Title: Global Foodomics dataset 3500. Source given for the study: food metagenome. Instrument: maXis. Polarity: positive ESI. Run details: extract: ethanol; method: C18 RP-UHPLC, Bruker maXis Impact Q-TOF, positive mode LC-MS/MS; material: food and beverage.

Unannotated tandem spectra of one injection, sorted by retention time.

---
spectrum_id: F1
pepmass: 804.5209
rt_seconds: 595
peaks:
  736.534: 100
  737.534: 46
  738.536: 13
  739.544: 3
  758.516: 4

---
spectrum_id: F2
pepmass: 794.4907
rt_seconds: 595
peaks:
  736.534: 100
  737.538: 38
  738.535: 11

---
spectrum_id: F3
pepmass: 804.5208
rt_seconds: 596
peaks:
  736.445: 3
  736.535: 100
  737.538: 53
  738.546: 12
  739.536: 5

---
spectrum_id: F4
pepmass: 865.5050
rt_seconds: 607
peaks:
  519.293: 9
  520.291: 4
  559.283: 3
  797.518: 100
  798.521: 55
  799.522: 14

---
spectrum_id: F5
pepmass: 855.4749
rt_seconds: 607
peaks:
  519.294: 14
  520.298: 3
  797.517: 100
  798.521: 56
  799.523: 12

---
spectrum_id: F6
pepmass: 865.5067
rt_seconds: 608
peaks:
  519.289: 17
  520.290: 3
  559.284: 4
  797.518: 100
  798.522: 59
  799.524: 15
  800.533: 4
  819.492: 3

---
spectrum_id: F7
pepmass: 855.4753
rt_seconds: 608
peaks:
  519.296: 10
  520.295: 5
  720.538: 11
  797.516: 100
  798.524: 66
  799.527: 11

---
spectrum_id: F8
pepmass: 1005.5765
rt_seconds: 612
peaks:
  937.587: 100
  938.592: 57
  939.590: 22
  940.589: 5

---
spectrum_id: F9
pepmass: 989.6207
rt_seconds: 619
peaks:
  681.355: 4
  989.619: 100

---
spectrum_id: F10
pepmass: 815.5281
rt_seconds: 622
peaks:
  377.264: 6
  378.266: 1
  461.258: 1
  812.513: 2
  815.528: 100

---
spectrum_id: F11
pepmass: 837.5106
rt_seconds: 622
peaks:
  226.953: 6
  325.214: 7
  837.510: 100

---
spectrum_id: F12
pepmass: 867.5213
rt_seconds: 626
peaks:
  519.295: 4
  521.311: 6
  561.299: 4
  799.533: 100
  800.535: 61
  801.542: 13
  802.543: 3
  821.519: 4
